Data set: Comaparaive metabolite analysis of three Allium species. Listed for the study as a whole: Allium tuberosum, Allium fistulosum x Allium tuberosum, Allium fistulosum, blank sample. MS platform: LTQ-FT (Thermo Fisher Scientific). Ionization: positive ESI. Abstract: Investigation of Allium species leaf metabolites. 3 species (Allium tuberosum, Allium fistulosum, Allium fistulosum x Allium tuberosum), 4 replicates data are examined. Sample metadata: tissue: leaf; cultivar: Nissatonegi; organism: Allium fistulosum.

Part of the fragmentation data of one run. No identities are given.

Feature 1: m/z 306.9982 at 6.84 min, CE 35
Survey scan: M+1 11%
# Top (over 60%)
260.9634 274.9143
# Mid (5 to 25%)
289.1064 277.0588 279.0134 265.9930 247.0400 244.0629 288.2353
# Low (up to 5%)
232.8246 289.8860 235.9027 189.1136 298.1055 219.2026 144.1075 250.8880 242.8546

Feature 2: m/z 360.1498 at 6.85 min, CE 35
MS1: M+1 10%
# Top (over 60%)
324.8141
# High (25 to 60%)
342.9821 342.0680
# Mid (5 to 25%)
288.8738 306.6891 258.7565 198.1492 127.0759 145.1129
# Low (up to 5%)
345.0890 162.8786 180.1603 282.7682 340.3487 300.0871 283.7293 332.1126 186.0829

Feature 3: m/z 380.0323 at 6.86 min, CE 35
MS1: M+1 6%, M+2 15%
# Top (over 60%)
311.8798

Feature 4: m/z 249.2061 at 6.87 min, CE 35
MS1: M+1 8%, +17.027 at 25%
# Top (over 60%)
172.9909
# High (25 to 60%)
115.0982
# Mid (5 to 25%)
231.0813 117.0656 174.9978
# Low (up to 5%)
101.1075 148.1648 204.9980 203.0681 213.1305 192.9620 221.0370 133.0607 170.0833

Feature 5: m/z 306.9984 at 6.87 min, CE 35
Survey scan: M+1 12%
# Top (over 60%)
275.0327 260.8757
# Mid (5 to 25%)
289.1151 278.7900 276.8637 246.7943 266.1627 244.1841 262.9385
# Low (up to 5%)
245.1391 279.8096 251.1267 285.1253 303.0554 290.1111 219.2448 297.7830 248.9731

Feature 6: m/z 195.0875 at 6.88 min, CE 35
# Top (over 60%)
138.0976
# Mid (5 to 25%)
177.0907
# Low (up to 5%)
133.1137 163.1057 110.1472

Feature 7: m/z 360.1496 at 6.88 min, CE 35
# Top (over 60%)
324.7283 342.6609
# High (25 to 60%)
306.8143
# Mid (5 to 25%)
180.0429 288.8141 314.2604 271.9972
# Low (up to 5%)
144.8873 329.2049 283.2825 350.6517 127.1236 326.7972 337.8350 287.9692 300.1685 297.2823 198.1058

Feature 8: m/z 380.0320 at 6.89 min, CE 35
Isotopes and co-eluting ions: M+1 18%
# Top (over 60%)
311.9178
# Low (up to 5%)
310.1788

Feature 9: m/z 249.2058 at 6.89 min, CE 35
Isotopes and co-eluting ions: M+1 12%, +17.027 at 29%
# Top (over 60%)
173.1098
# High (25 to 60%)
231.0056 114.9945
# Mid (5 to 25%)
117.1311 148.1430 175.0703
# Low (up to 5%)
205.0785 170.1636 203.1766 213.2202 191.1763 221.0156 193.1179 135.0764

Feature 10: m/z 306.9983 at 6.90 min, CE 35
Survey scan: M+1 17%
# Top (over 60%)
260.9167 274.9285
# Mid (5 to 25%)
277.0111 278.7671 289.1780 247.0973 266.1491
# Low (up to 5%)
262.9739 218.9901 217.0576 259.0855 283.7079 234.0199 197.0418 232.9396 243.9417 242.8528 298.2880

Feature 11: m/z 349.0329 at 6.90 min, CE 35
# Top (over 60%)
331.1195 242.9623 301.9915 303.9100 303.0139
# High (25 to 60%)
231.8062 320.9926 295.9661 205.0652
# Mid (5 to 25%)
250.0948 260.9444 274.9931 305.2070 258.7846 243.9751 318.8894 291.0413 317.1338

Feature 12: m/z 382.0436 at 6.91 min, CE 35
# Top (over 60%)
313.9942
# Mid (5 to 25%)
313.1342
# Low (up to 5%)
363.7635 236.0186 263.9140 340.9944 350.2339 312.0434

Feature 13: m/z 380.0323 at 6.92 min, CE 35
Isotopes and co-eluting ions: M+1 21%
# Top (over 60%)
311.9764
# Mid (5 to 25%)
311.1490
# Low (up to 5%)
310.0222

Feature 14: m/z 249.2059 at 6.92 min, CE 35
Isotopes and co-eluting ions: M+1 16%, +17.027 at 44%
# Top (over 60%)
173.0461
# High (25 to 60%)
231.0495 115.0359
# Mid (5 to 25%)
148.1022 117.1209 175.0386 101.0826
# Low (up to 5%)
170.1630 203.1301 205.1059 213.0695 193.2073 190.9548 132.9255 159.1962 222.9403 191.8666

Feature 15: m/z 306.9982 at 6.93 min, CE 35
# Top (over 60%)
260.9435 274.8888
# Mid (5 to 25%)
289.1111 278.8201 266.0706 277.0727 246.9953
# Low (up to 5%)
244.2549 232.9235 288.1790 218.9146 201.0988 251.0125 230.9891 189.0222 191.1369 294.9991 279.8841

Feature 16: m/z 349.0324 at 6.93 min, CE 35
# Top (over 60%)
242.9896 331.0846 303.1786 302.2402
# High (25 to 60%)
231.8944 318.8102
# Mid (5 to 25%)
290.8476 217.0723 339.6552 330.0049 232.8958 258.9297 292.0700 277.1420 249.8993 322.0413 275.2364 261.0233

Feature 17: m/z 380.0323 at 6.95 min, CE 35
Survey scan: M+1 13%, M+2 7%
# Top (over 60%)
311.9181
# Low (up to 5%)
310.1111

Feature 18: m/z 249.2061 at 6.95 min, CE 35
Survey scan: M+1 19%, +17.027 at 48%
# Top (over 60%)
173.0875
# High (25 to 60%)
231.0925 115.1569
# Mid (5 to 25%)
117.0791 148.1457 174.9338 101.0583
# Low (up to 5%)
203.2352 205.1428 159.0951 170.1309 212.9608 207.9943 193.1132 190.8558

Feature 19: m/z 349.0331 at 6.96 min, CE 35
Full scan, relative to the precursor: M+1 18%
# Top (over 60%)
331.0656 302.9562 242.9063 302.0881 231.9135
# High (25 to 60%)
303.9122 291.1630 330.2849 275.0699
# Mid (5 to 25%)
320.3064 306.7801 305.1145 260.7812 217.1653 233.0023 258.3100 334.1922 339.7159

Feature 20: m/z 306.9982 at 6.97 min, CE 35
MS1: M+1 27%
# Top (over 60%)
261.0471 275.0502
# Mid (5 to 25%)
288.9744 276.8597 279.0310 266.0079 247.0089 218.9399 204.9577 244.1400
# Low (up to 5%)
278.3172 189.0268 248.7887 223.1411 218.1096 251.0635 258.9312 263.0718

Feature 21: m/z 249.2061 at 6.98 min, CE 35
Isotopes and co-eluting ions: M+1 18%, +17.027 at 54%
# Top (over 60%)
173.1539
# High (25 to 60%)
115.1000
# Mid (5 to 25%)
231.0051 117.0736 101.0826 175.0880 148.1799
# Low (up to 5%)
205.1034 213.0389 191.1399 220.9504 208.0236 159.1177 203.0320 232.0968 134.9125 170.0666 133.0918

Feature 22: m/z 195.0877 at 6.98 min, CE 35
# Top (over 60%)
138.1011
# High (25 to 60%)
177.0840
# Low (up to 5%)
133.1397 151.0570 153.9970

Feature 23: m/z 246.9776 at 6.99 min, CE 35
# Top (over 60%)
218.9893 229.1074
# High (25 to 60%)
218.0907 189.0455 200.9983 228.1368
# Mid (5 to 25%)
237.0536 147.1676 129.1307 203.0513 175.0198 187.1323 212.1547 149.1495 190.9365 237.9736 234.8259 206.0545

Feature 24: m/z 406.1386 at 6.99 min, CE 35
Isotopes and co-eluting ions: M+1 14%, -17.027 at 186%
# Top (over 60%)
387.9386
# High (25 to 60%)
353.0394 396.7408 246.0385 126.1180
# Mid (5 to 25%)
388.6673 390.0482 390.8823 274.1658 360.1957 286.1078 317.6671 361.1597 346.1540 385.2076 251.1115 306.1070 155.1329

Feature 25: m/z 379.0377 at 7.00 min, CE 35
# Top (over 60%)
310.9422
# High (25 to 60%)
309.9675
# Low (up to 5%)
360.9370

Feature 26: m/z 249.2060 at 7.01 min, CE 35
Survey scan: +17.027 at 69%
# Top (over 60%)
173.0177
# High (25 to 60%)
115.0371
# Mid (5 to 25%)
231.0416 117.0581 175.0674 101.0588
# Low (up to 5%)
207.9585 205.1382 191.1021 203.0837 192.9698 159.1894 133.1266

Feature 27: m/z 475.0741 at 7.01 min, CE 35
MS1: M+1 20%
# Top (over 60%)
439.0029
# Mid (5 to 25%)
457.0432
# Low (up to 5%)
351.1440 281.9913 350.0430 283.0412 455.9096

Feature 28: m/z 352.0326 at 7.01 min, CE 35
# Top (over 60%)
305.9923 249.7868
# High (25 to 60%)
334.1395 323.8391 307.0034 322.1963 308.0795
# Mid (5 to 25%)
278.1073 234.0725 321.3480 311.1991 337.0110 236.9077 346.0378 220.0419 259.7822 336.1274 291.9823

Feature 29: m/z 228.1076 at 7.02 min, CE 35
# Top (over 60%)
193.0055 198.1649 138.0070 155.1382 210.1466 200.0494
# High (25 to 60%)
184.1816 211.0134 186.0836
# Mid (5 to 25%)
143.1387 186.9896 86.0814 166.1744 182.0999 175.1471 212.1605 116.0658 195.9509

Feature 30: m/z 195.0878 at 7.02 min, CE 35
# Top (over 60%)
138.1559
# Mid (5 to 25%)
177.0394
# Low (up to 5%)
133.0748 149.0890 154.1018 185.9910

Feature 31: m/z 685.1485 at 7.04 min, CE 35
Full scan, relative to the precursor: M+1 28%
# Top (over 60%)
429.9409 341.1356 428.9288
# High (25 to 60%)
342.1629 666.6531
# Mid (5 to 25%)
475.0721 669.1351 281.0291 356.1229 508.8461 325.3292 426.9569 543.3770 266.9928 445.9314 570.5085 511.2895 532.9429

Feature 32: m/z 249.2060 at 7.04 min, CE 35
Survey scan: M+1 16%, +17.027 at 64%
# Top (over 60%)
173.1339
# High (25 to 60%)
115.0446
# Mid (5 to 25%)
231.0247 117.0419 175.0316 101.1041
# Low (up to 5%)
207.8430 205.0759 232.1782 203.0572 191.1392 120.1002 161.1099 223.1814 214.1851 159.0172 132.9517 221.0286

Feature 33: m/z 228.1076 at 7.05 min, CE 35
# Top (over 60%)
138.0417
# High (25 to 60%)
210.1340 200.0480
# Mid (5 to 25%)
182.0183 211.1260 184.1484 155.1501 168.1636 193.0791 86.1163 143.0225 140.1090 198.0983 177.0653 186.1544
# Low (up to 5%)
187.0700 166.2063 171.8956

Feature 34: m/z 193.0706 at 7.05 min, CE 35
# Top (over 60%)
146.9935
# High (25 to 60%)
177.1027 175.1690 165.0026 149.1429
# Mid (5 to 25%)
138.1129 135.9553 117.1592 108.9998 121.0075 83.1034 137.1188 162.9626 148.0933 101.0737 173.1489
# Low (up to 5%)
178.0545 128.9585

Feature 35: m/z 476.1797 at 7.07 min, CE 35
# Top (over 60%)
178.0331
# Mid (5 to 25%)
440.0355 458.2030 386.1072
# Low (up to 5%)
160.0547 180.1161 299.0334 459.2133 457.3051 324.0200 323.0129 175.1674 300.0821 310.2616 361.2468 312.2393 414.8535

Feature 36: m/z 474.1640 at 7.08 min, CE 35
# Top (over 60%)
456.2718 312.1707 455.4953 359.1838 178.1902
# High (25 to 60%)
150.1422 410.0286 358.2393
# Mid (5 to 25%)
377.2108 244.2380 322.1211 342.2633 457.2734 341.1397 383.9746 430.4706 439.3901 369.0800

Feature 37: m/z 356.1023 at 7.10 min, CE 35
# Top (over 60%)
178.0300 179.1183
# Mid (5 to 25%)
267.0556
# Low (up to 5%)
268.0164 108.0193 284.9732 337.0486 338.1657 156.1507 161.1344 160.0677 265.1403

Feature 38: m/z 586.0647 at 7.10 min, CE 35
# Top (over 60%)
408.9760
# High (25 to 60%)
408.0845
# Mid (5 to 25%)
319.0082
# Low (up to 5%)
229.0246 317.8667 407.1425 567.1348 568.1273 410.1608 451.8569 435.9254

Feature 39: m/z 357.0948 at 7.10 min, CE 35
# Top (over 60%)
339.1114 178.0071
# High (25 to 60%)
179.8880 269.1568
# Mid (5 to 25%)
278.0594 296.0541 312.1661 162.1237 286.9775 329.0142
# Low (up to 5%)
341.2195 205.0337 116.0556 242.0999 268.0508 295.2701 340.2407

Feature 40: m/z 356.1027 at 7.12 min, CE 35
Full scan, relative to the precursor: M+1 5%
# Top (over 60%)
178.0618
# High (25 to 60%)
179.1488
# Mid (5 to 25%)
266.9702 268.0617 160.1322
# Low (up to 5%)
284.8500 337.0959 338.1587 265.0754 310.0602 314.7151 155.9547 113.9602 285.7920 161.0154 265.8229

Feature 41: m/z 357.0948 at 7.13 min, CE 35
# Top (over 60%)
178.0863 180.0056
# Mid (5 to 25%)
178.9851 339.0035 269.0936 341.0672
# Low (up to 5%)
160.0472 268.2059 267.0905 338.1627 162.0284 312.0561 116.0970 156.1459 114.0703 118.0961 161.0585 340.0572

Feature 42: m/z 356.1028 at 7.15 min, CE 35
# Top (over 60%)
268.1044
# High (25 to 60%)
267.0834
# Mid (5 to 25%)
177.9333 179.0992 286.0046 314.1968
# Low (up to 5%)
327.1984 285.0638 337.9923 309.8238 311.1017 269.1625 339.1208 315.0091 340.8735 284.3042 347.0851 324.7422

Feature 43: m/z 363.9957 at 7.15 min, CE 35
# Top (over 60%)
319.9387 274.1205 346.1291
# High (25 to 60%)
347.0913 303.9154 329.1437
# Mid (5 to 25%)
186.1493 256.1265 328.3198 229.9067 299.3507 316.0878 218.1607 333.8687 289.1618 301.9820 257.9828
# Low (up to 5%)
318.3831

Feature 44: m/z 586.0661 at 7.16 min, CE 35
# Top (over 60%)
408.9190
# Mid (5 to 25%)
451.6862 407.9459 319.0092 567.9022 374.0340 541.5755
# Low (up to 5%)
496.2106 229.0840 487.6522 407.2388 373.0433 553.3292 372.2316 523.8157 542.2232 453.0921 521.6171

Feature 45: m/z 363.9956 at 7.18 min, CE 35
# Top (over 60%)
319.9057
# High (25 to 60%)
346.0323 274.0522 304.0389 347.1457
# Mid (5 to 25%)
329.1973 255.9413 230.0408 334.0013 186.0963 302.0752
# Low (up to 5%)
315.7938 328.1170 257.9406 289.0434 300.2247 217.1676 213.9006

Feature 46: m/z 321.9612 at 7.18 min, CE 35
# Top (over 60%)
277.9354
# Low (up to 5%)
259.9662

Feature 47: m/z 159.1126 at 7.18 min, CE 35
# Top (over 60%)
115.0063 141.0099 131.1133
# Mid (5 to 25%)
136.0017 116.0190 102.1319 103.1064 144.1588 129.0176 97.0850
# Low (up to 5%)
72.0901 89.0834 111.0675 71.0029 149.1244 108.0607 133.0179

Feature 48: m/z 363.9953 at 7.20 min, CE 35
# Top (over 60%)
320.0260
# High (25 to 60%)
274.0155 346.2645 304.0319 347.0981
# Mid (5 to 25%)
329.1874 301.8834 255.9973 230.0256 186.1309 333.7517 258.1122 289.3580 213.9210
# Low (up to 5%)
318.1078 327.9969 227.8488 218.1299

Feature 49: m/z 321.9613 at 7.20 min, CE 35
# Top (over 60%)
277.9482

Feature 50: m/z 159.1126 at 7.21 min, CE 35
# Top (over 60%)
140.9922 131.1056 115.0181
# High (25 to 60%)
117.0809
# Mid (5 to 25%)
116.1406 102.0247 127.1197 97.0376 147.1846 129.1640 71.9832 61.0411 148.9709 95.1090
# Low (up to 5%)
113.1086 57.0340 121.1643 124.8614

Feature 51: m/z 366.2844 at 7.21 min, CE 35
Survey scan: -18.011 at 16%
# Top (over 60%)
249.0269 275.9738
# Mid (5 to 25%)
347.9153 322.0140
# Low (up to 5%)
173.0915 306.1052 214.0604 329.8159 321.1685 303.8379 319.9445 231.9767 348.8824

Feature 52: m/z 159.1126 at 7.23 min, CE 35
# Top (over 60%)
141.1093
# High (25 to 60%)
131.0943 115.0658
# Mid (5 to 25%)
97.0804 136.1420 112.9825 116.0362 114.0787 150.0288 148.9547
# Low (up to 5%)
143.0530 137.1407 101.9431 129.0326 111.1082 127.1165 71.9119 108.0886

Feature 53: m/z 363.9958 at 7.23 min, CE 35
# Top (over 60%)
319.9629
# High (25 to 60%)
274.0040 346.0893 347.1239
# Mid (5 to 25%)
303.9696 329.0835 334.0118 288.9958 301.8471 327.9948 298.2522 230.0546
# Low (up to 5%)
257.8986 256.1366 345.2827 186.1148 248.1272 276.0432

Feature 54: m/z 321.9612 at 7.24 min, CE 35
# Top (over 60%)
277.9635
# Low (up to 5%)
259.8062

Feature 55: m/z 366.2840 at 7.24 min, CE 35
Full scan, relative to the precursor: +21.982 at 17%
# Top (over 60%)
275.9057 249.0814
# Mid (5 to 25%)
348.1328 321.9703
# Low (up to 5%)
173.0857 306.0090 214.0291 323.0859 329.9218 320.8714 232.1295 319.9857 303.9143 273.9503 257.9849 304.9404 324.2459

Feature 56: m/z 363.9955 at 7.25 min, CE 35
# Top (over 60%)
346.1024 320.0206
# High (25 to 60%)
274.0678 329.1961
# Mid (5 to 25%)
347.1927 304.0070 230.0438 302.0782 185.9715 256.0822 315.9993 299.2310 334.0015 258.1320 288.9301 298.1816
# Low (up to 5%)
355.2622 300.8616

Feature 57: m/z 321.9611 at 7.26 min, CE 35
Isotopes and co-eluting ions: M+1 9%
# Top (over 60%)
277.9980
# Low (up to 5%)
259.9737

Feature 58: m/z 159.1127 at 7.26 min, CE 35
# Top (over 60%)
141.0141
# High (25 to 60%)
131.0991 115.0049
# Mid (5 to 25%)
97.0375 116.1429 117.1499 103.1272 147.1656 113.0262 99.0192
# Low (up to 5%)
149.0134 76.9102 142.0055 127.9877 117.9729 107.0209 89.0341 69.0944

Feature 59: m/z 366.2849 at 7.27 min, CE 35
# Top (over 60%)
249.0373 276.0066
# Mid (5 to 25%)
322.1279 173.1965 347.9465
# Low (up to 5%)
320.0290 306.0553 305.0239 330.8799 321.3644 214.0753 257.8598 115.0567 322.8332 304.0307 325.1805 274.3175

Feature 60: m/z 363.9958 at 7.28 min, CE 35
# Top (over 60%)
320.1087 345.9896
# High (25 to 60%)
274.0697 304.0412 347.1195 230.0743
# Mid (5 to 25%)
301.8936 329.1002 334.1094 315.9615 256.0126 246.2863 299.3636 298.2047 336.7022 243.1977 276.0611 217.0128
